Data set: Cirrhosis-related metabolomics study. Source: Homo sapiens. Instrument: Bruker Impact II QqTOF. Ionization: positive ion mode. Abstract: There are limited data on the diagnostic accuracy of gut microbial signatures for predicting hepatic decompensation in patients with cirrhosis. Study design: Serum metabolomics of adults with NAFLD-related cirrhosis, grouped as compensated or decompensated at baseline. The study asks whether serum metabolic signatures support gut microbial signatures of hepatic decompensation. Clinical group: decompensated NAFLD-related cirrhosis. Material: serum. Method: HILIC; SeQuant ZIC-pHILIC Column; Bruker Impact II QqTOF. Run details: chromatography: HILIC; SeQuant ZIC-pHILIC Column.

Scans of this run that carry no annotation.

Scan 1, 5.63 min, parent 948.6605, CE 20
m/z	RA
948.663	100.00
466.323	91.02
931.636	87.99
932.639	54.20
483.350	37.11
467.327	26.27
933.644	17.69
484.352	11.04
496.348	7.12
448.313	6.51

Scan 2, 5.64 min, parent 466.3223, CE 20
m/z	RA
412.291	100.00
430.302	57.47
337.258	32.96
413.294	30.15
414.306	28.52
466.323	25.49
448.313	25.22
431.305	15.39
432.315	14.27
319.248	11.55

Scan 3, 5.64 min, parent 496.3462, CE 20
m/z	RA
496.347	100.00
184.078	89.36
104.110	67.43
478.337	6.06
494.331	5.89
185.081	4.69
86.100	3.97
105.113	3.02

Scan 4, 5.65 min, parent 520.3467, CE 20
m/z	RA
184.078	100.00
520.347	79.59
104.110	79.35
185.081	4.74
502.337	4.35
504.353	3.48
86.099	3.38
105.113	3.25

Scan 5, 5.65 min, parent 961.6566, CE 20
m/z	RA
496.347	100.00
497.351	28.54
961.661	9.95
494.332	7.75
498.353	4.55

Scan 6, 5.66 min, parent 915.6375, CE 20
m/z	RA
466.324	100.00
467.328	30.37
915.643	27.03
448.313	22.46
430.303	19.14
449.317	8.67
412.291	6.48
431.306	5.75
450.327	5.44
468.329	5.40

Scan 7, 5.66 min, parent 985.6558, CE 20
m/z	RA
520.347	100.00
522.362	79.88
524.378	33.45
521.351	30.76
523.366	18.63
985.659	8.28
525.382	6.35

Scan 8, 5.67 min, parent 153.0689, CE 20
m/z	RA
153.070	100.00
108.048	21.42
110.064	18.15
126.059	12.03
82.068	5.73
92.053	5.58
78.037	5.52

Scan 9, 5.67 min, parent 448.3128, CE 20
m/z	RA
414.307	100.00
432.318	35.13
415.311	23.84
412.292	19.40
339.274	16.87
76.042	10.99
430.301	10.75
433.321	8.98
158.086	8.63
413.294	6.74

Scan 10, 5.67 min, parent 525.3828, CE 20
m/z	RA
184.078	100.00
104.110	87.78
523.366	51.38
525.382	46.00
522.363	21.96
185.082	11.21
105.114	8.37
506.367	6.82
86.100	3.96

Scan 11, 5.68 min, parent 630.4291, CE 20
m/z	RA
383.337	100.00
401.349	41.46
595.391	30.93
399.333	29.93
365.327	28.49
630.435	28.27
384.340	26.98
613.403	24.41
577.379	22.50
381.321	22.29

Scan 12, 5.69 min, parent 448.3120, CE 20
m/z	RA
414.306	100.00
432.317	46.61
412.291	22.34
415.310	20.91
430.302	12.16
339.273	10.94
433.322	8.51
76.042	8.37
413.295	6.76
337.259	5.90

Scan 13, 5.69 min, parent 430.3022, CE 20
m/z	RA
313.160	100.00
412.291	76.42
414.306	57.71
430.303	54.49
337.258	40.53
313.280	39.67
393.245	25.37
413.295	24.74
314.164	23.27
76.043	22.78

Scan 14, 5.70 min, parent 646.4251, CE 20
m/z	RA
399.334	100.00
381.323	86.67
629.399	63.23
417.344	59.77
646.426	43.41
593.374	43.24
400.335	38.16
575.370	34.45
611.388	30.32
382.325	25.90

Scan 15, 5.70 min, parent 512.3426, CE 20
m/z	RA
512.341	100.00
184.078	65.19
104.110	61.87
510.361	34.30
185.081	6.34
105.114	6.25

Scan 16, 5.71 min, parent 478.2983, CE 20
m/z	RA
412.291	100.00
466.322	85.94
478.300	57.81
430.303	56.40
337.279	53.61
104.110	45.70
428.286	40.82
448.312	37.35
446.296	30.22
339.295	28.15

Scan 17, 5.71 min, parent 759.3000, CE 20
m/z	RA
759.296	100.00
475.178	73.58
757.280	43.33
184.078	33.40
476.181	18.92
299.145	13.49
89.063	13.31
295.114	12.73
133.090	9.73
103.079	6.93

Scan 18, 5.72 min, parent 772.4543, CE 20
m/z	RA
772.456	100.00
561.387	80.62
385.352	52.93
89.062	38.99
313.160	37.74
562.391	34.74
133.090	24.89
103.079	17.86
299.145	17.63
386.356	17.14

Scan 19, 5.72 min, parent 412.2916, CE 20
m/z	RA
412.291	100.00
337.255	40.06

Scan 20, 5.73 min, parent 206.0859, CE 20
m/z	RA
130.069	100.00

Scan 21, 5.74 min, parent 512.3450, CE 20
m/z	RA
512.342	100.00
184.078	60.89
104.111	48.51
510.363	21.45
510.324	5.51
185.082	4.42
494.330	3.42
258.113	3.27

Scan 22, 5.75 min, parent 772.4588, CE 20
m/z	RA
772.457	100.00
561.386	88.18
385.353	57.42
562.390	30.47
89.063	23.11
313.159	20.70
133.091	19.67
386.356	15.21
103.078	11.47
563.396	9.31

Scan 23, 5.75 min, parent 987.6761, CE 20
m/z	RA
520.347	100.00
522.362	79.30
524.378	48.97
521.350	28.17
523.366	21.30
525.382	13.43
985.658	8.27
987.676	7.75
496.346	3.09

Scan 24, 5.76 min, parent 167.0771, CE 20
m/z	RA
85.067	100.00

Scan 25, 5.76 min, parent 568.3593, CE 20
m/z	RA
184.079	100.00
356.301	96.32
104.111	87.16
374.312	63.61
357.285	49.43
566.387	32.60

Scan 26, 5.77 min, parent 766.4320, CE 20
m/z	RA
301.123	100.00
302.126	24.54
89.063	22.91
299.144	16.56
133.089	14.36
147.106	12.42
87.047	12.27
177.115	10.93

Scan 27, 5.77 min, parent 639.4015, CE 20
m/z	RA
428.322	100.00
446.332	53.86
89.062	29.10
429.330	27.98
426.306	25.12
133.089	22.31
431.324	21.36
444.316	21.36
620.353	17.54
466.326	17.27

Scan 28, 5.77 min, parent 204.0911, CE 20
m/z	RA
118.069	100.00

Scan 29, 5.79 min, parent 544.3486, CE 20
m/z	RA
544.349	100.00
184.078	61.47
104.110	49.39
414.306	17.90
432.319	6.56
542.337	4.68
185.082	3.84
86.099	3.59

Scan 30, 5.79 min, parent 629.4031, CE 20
m/z	RA
399.331	100.00
383.335	81.45
381.321	68.02
417.340	49.93
400.338	37.55
401.347	35.99
414.306	35.84
415.318	33.74
593.376	32.54
416.324	32.32

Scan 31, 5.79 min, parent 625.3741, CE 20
m/z	RA
414.306	100.00
415.310	30.42
399.330	24.32
397.319	10.81
432.316	10.79
416.323	9.99
625.379	9.61
608.345	9.41
381.321	9.33
417.343	8.32

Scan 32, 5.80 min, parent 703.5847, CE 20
m/z	RA
184.078	100.00
703.584	42.11
89.062	20.79
701.568	18.25
133.089	12.62
103.078	7.35
185.082	4.58

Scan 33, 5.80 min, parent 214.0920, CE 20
m/z	RA
151.103	100.00
136.079	97.27
121.093	24.56

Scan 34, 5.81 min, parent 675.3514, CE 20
m/z	RA
464.290	100.00
184.078	53.22
465.293	30.40
675.361	21.55
89.063	15.19
133.091	12.50
466.298	9.52
177.117	7.56

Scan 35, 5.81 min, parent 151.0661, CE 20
m/z	RA
151.066	100.00

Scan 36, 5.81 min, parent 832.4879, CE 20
m/z	RA
427.365	100.00
445.374	60.40
832.476	58.25
165.097	34.35
89.064	32.18
621.411	30.86
603.400	30.59
428.367	29.91

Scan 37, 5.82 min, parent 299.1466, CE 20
m/z	RA
299.144	100.00
255.118	50.78
227.124	16.42
271.150	14.62
241.100	11.96

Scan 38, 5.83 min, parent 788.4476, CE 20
m/z	RA
786.603	100.00
788.447	77.98
184.078	73.88
89.063	58.45
401.348	51.51
133.090	35.55
785.599	29.03

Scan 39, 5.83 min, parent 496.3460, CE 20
m/z	RA
184.078	100.00
496.347	91.65
104.110	68.51
185.081	5.79
494.332	5.07
478.338	5.02
105.114	3.65
86.099	3.07

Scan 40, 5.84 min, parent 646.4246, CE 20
m/z	RA
399.332	100.00
417.344	70.56
381.322	67.63
646.425	61.82
629.397	39.92
400.335	30.66
453.366	30.40
575.365	26.46
593.376	24.88
418.347	24.83

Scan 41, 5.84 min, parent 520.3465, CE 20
m/z	RA
184.078	100.00
104.110	80.27
520.347	76.32
185.081	4.34
86.099	3.39
502.336	3.34
105.113	3.27

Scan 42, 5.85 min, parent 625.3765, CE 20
m/z	RA
414.306	100.00
415.310	29.91
432.319	11.00
608.350	8.26
625.380	7.88
399.333	7.82
416.317	6.95
450.329	6.45
417.340	4.05
381.321	3.94

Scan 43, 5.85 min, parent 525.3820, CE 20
m/z	RA
184.078	100.00
104.110	88.05
523.365	45.54
525.380	42.86
522.362	19.98
185.081	10.46
105.114	7.80
506.368	6.65
86.100	4.61

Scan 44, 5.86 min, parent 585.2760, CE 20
m/z	RA
585.278	100.00
357.285	70.70
358.288	17.80
299.144	15.11
375.296	10.82
533.317	9.87
583.257	8.85
569.335	7.97
355.267	7.79
373.278	7.34

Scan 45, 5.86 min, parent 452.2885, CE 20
m/z	RA
414.306	100.00
432.318	32.08
415.310	31.88
337.280	19.17
433.319	15.33
339.274	14.04
417.247	13.43
155.014	12.71
76.042	12.54
339.296	10.27

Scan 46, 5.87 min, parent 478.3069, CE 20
m/z	RA
104.110	100.00
478.300	78.52
337.280	68.51
339.293	31.27
184.079	29.00
314.154	26.10
429.305	21.96
301.125	21.78
341.316	18.68
412.292	18.01

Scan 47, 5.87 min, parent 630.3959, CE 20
m/z	RA
414.306	100.00
432.316	58.11
450.329	56.10
399.332	47.97
415.310	29.37
417.343	26.12
381.320	23.16
383.336	19.96
433.320	19.57
612.379	17.99

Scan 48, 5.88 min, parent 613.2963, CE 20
m/z	RA
414.305	100.00
432.317	69.29
381.321	58.89
462.273	58.35
399.333	45.73
385.319	45.07
480.287	43.75
557.353	43.21
387.332	42.68
498.298	42.68

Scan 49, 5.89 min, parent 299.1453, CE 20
m/z	RA
299.144	100.00
255.118	48.49
283.113	10.81
227.122	8.90
271.149	8.07
225.109	8.00

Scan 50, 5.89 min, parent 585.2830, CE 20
m/z	RA
585.278	100.00
357.285	61.67
358.287	19.25
299.145	18.46
583.261	11.77
533.316	10.27
373.280	9.16
355.273	7.13
551.332	7.12
375.296	5.80

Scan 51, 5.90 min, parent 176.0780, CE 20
m/z	RA
87.029	100.00
72.083	50.20
159.052	32.86
176.078	24.18

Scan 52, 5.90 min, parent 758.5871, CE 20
m/z	RA
758.579	100.00
184.078	85.84
475.179	75.73
476.182	16.02
299.145	12.44
295.114	11.47
89.063	11.44
133.091	9.85
756.566	7.63

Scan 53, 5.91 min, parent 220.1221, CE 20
m/z	RA
90.058	100.00

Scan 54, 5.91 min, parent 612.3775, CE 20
m/z	RA
414.309	100.00
403.328	61.62
385.318	57.13
462.273	57.03
432.316	52.64
416.321	47.49
399.333	45.39
415.314	40.87
498.296	34.28

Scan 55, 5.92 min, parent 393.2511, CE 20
m/z	RA
155.014	100.00

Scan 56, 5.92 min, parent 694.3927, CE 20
m/z	RA
465.311	100.00
89.062	81.64
464.294	74.07
694.385	72.36
482.300	55.71
466.312	37.72

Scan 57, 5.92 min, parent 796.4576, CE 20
m/z	RA
496.347	100.00
497.351	20.72
494.326	6.90
498.354	6.41
184.079	6.18
89.063	5.55

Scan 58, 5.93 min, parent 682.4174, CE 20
m/z	RA
663.464	100.00
664.471	56.20
682.420	52.93
89.063	42.53

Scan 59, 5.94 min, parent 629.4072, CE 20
m/z	RA
414.307	100.00
432.318	70.61
450.330	65.58
415.311	46.44
629.408	30.08
433.321	22.80
612.379	21.03
385.317	16.46
399.333	16.27
416.314	15.84

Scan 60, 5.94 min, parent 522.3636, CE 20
m/z	RA
184.078	100.00
104.110	79.20
522.364	53.81
520.348	52.20
185.082	5.77
105.114	3.53
86.099	3.35

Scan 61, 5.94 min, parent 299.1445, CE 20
m/z	RA
299.145	100.00
255.117	31.08
271.148	11.05
227.124	10.46
240.129	9.14
225.107	8.17
212.135	6.61
239.122	6.60
283.114	6.56
256.121	5.01

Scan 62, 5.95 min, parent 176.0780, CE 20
m/z	RA
87.029	100.00
72.084	88.67
159.051	44.17
176.079	27.76

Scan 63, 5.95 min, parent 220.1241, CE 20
m/z	RA
90.058	100.00
202.112	31.13
220.124	29.76
98.026	21.46
124.081	20.03
184.103	16.54

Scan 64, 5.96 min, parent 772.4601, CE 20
m/z	RA
772.457	100.00
561.388	67.63
385.353	51.95
367.343	38.45
562.389	25.71
386.355	15.97
368.347	11.09
141.023	9.39
313.161	9.20
89.062	7.48

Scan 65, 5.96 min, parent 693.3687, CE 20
m/z	RA
464.290	100.00
693.374	69.43
465.308	47.61
482.302	46.88
89.063	28.88
133.090	26.17
500.308	22.71
184.079	21.74
483.305	19.18
466.308	18.33

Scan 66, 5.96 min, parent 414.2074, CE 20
m/z	RA
299.145	100.00
300.148	15.77
301.154	3.07

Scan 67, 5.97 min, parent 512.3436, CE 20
m/z	RA
512.342	100.00
184.078	52.69
104.111	51.12
510.362	24.49
510.328	6.32
494.335	5.79

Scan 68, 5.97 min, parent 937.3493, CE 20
m/z	RA
475.179	100.00
937.348	75.00
522.362	27.22
524.384	24.82
476.181	24.17
935.331	23.44
520.344	17.88
496.349	17.04
523.364	15.52
477.189	11.99

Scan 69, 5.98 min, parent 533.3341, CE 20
m/z	RA
462.275	100.00
516.306	48.88
498.294	32.15
480.282	26.98
463.274	26.56
104.109	21.89

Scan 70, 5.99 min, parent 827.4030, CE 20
m/z	RA
299.144	100.00
414.207	35.91
585.277	17.92
300.146	17.68
712.343	14.62
524.377	11.12
415.210	10.85
496.345	8.70
597.281	8.26
713.344	7.71

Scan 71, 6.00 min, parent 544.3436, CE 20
m/z	RA
544.347	100.00
184.078	68.16
104.110	51.76
414.307	12.14
432.320	5.93
542.332	4.92
331.233	4.85
185.081	3.74
415.311	3.65
526.335	3.51

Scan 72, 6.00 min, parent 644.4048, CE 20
m/z	RA
399.333	100.00
417.343	68.02
381.321	60.79
629.399	36.69
400.335	29.69
415.326	27.76
611.386	22.80
453.363	22.45
575.365	20.75
418.346	17.54

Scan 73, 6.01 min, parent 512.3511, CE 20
m/z	RA
184.078	100.00
104.111	98.12
510.362	45.22
105.114	11.18
185.083	7.97
494.330	7.53

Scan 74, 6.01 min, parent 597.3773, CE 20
m/z	RA
464.286	100.00
561.350	57.91
299.146	41.06
385.318	37.55
465.294	33.96

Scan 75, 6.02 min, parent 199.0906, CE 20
m/z	RA
171.091	100.00

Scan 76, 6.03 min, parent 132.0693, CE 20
m/z	RA
73.068	100.00
86.063	45.73

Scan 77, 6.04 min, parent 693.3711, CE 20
m/z	RA
464.291	100.00
693.374	62.40
482.301	38.50
465.293	34.52
500.307	19.15
483.303	12.10
466.287	8.87
501.314	6.08
89.063	4.44
184.078	4.43

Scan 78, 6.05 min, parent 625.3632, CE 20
m/z	RA
414.307	100.00
415.310	24.13
432.318	17.26
450.328	12.34
412.293	9.22
608.350	7.13
416.314	4.31
339.273	3.77
609.364	3.55
612.384	3.22

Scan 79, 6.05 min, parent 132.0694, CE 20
m/z	RA
73.067	100.00
86.063	37.18
90.058	31.79

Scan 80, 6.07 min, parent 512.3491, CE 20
m/z	RA
512.342	100.00
104.110	46.53
184.078	43.16
510.362	23.14
510.326	5.80
185.081	4.79
494.332	3.65
105.115	3.15

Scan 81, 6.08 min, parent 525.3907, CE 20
m/z	RA
184.078	100.00
104.110	78.89
523.366	47.57
522.362	17.32
185.081	10.02
105.114	8.28
506.368	6.12
86.100	5.21

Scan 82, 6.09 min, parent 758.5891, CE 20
m/z	RA
184.077	100.00
475.177	58.58
299.146	15.46
476.181	13.36

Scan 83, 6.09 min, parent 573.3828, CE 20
m/z	RA
573.385	100.00
104.110	23.60
299.144	21.84

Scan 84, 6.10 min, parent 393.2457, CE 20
m/z	RA
155.014	100.00

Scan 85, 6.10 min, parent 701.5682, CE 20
m/z	RA
184.078	100.00
701.570	19.81
685.438	8.36
699.452	7.01
185.081	6.60
299.142	4.93
133.092	4.36

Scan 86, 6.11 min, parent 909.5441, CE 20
m/z	RA
496.347	100.00
497.351	24.38
301.123	8.57
794.477	8.32
494.330	7.86
795.476	6.86
299.145	5.42
498.360	5.30

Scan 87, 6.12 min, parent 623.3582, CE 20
m/z	RA
414.306	100.00
415.312	23.08
412.292	21.97
608.357	8.62
432.318	6.19
413.299	5.50
609.354	4.37

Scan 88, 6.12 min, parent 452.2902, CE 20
m/z	RA
414.305	100.00
337.280	46.92
432.315	39.06
155.014	38.60
415.310	33.11
417.246	23.60
339.294	21.19
419.263	20.08
263.242	19.07
339.273	14.31

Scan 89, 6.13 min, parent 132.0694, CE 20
m/z	RA
73.068	100.00
90.059	87.60
72.047	55.57
86.064	31.20

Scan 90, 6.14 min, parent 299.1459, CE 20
m/z	RA
299.144	100.00
255.118	34.91
271.149	16.21
227.123	8.90
225.107	8.53
256.124	7.18
283.114	6.39
257.134	5.61
239.122	5.43
240.128	4.61

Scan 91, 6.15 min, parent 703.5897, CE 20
m/z	RA
184.078	100.00
703.584	42.26
701.567	16.70
685.439	6.39
89.063	5.23
299.146	5.15
185.081	4.83

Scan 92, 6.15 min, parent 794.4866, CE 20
m/z	RA
496.347	100.00
497.350	19.29
494.333	6.37

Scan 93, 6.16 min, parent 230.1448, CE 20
m/z	RA
95.089	100.00

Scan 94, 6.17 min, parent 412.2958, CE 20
m/z	RA
299.144	100.00
300.147	22.00
297.129	4.50

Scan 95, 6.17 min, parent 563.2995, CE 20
m/z	RA
448.313	100.00
412.293	87.89
430.300	33.96
449.318	29.76
466.325	28.78
413.293	24.05

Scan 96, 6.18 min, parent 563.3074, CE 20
m/z	RA
448.315	100.00
412.293	76.90
430.303	46.61
413.295	29.49
466.325	27.64
449.314	22.90

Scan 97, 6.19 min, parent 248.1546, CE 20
m/z	RA
246.212	100.00
123.084	92.24
212.135	72.90
230.145	42.33

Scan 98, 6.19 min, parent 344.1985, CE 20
m/z	RA
344.198	100.00

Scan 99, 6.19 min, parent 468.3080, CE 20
m/z	RA
414.306	100.00
184.078	50.15
432.317	46.92
104.110	36.82
450.328	31.10
415.311	28.69
412.291	26.64
430.302	25.34
433.319	15.09
337.257	11.37

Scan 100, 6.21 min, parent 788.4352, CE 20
m/z	RA
184.078	100.00
786.613	95.12
401.347	43.46
785.598	33.64
561.388	26.78

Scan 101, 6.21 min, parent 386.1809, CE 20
m/z	RA
386.177	100.00

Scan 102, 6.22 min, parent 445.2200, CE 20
m/z	RA
299.144	100.00
300.147	18.05
147.082	13.57

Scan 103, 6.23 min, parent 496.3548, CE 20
m/z	RA
184.078	100.00
104.110	70.95
478.336	5.95
185.081	5.51
494.331	5.39
86.099	4.14
105.114	3.99

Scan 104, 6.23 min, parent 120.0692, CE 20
m/z	RA
120.070	100.00

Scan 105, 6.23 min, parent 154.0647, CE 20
m/z	RA
112.054	100.00

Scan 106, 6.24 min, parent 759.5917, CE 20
m/z	RA
184.078	100.00
759.582	50.17
475.176	46.92
299.143	11.44
476.177	10.73
757.288	7.41
185.082	7.29
477.189	6.58
89.062	6.37

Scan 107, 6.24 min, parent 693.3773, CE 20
m/z	RA
464.290	100.00
693.372	52.05
482.301	41.33
465.295	36.04
500.313	22.23
483.305	13.57
462.277	10.82
466.290	6.79
640.330	5.34
480.284	5.30

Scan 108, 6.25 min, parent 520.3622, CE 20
m/z	RA
184.078	100.00
104.110	84.67
86.100	4.52
185.081	4.28
105.114	4.03
504.353	3.97
502.337	3.57

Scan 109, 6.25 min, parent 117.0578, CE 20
m/z	RA
69.036	100.00

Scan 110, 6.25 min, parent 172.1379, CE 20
m/z	RA
126.131	100.00

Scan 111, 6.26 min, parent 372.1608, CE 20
m/z	RA
372.162	100.00

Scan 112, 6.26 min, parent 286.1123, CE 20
m/z	RA
154.065	100.00
112.054	92.38
155.069	10.66

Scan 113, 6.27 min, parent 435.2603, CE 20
m/z	RA
155.014	100.00

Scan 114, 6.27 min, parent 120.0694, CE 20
m/z	RA
120.069	100.00

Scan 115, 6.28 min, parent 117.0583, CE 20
m/z	RA
69.037	100.00

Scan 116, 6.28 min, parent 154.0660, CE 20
m/z	RA
71.051	100.00
112.054	65.58

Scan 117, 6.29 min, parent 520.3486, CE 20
m/z	RA
184.078	100.00
104.110	79.05
520.348	76.27
185.081	4.65
86.099	3.62
502.337	3.60
105.113	3.11
504.351	3.05

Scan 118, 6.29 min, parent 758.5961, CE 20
m/z	RA
184.078	100.00
475.178	55.66
299.145	11.23
756.569	9.06
476.181	8.23
185.081	7.56
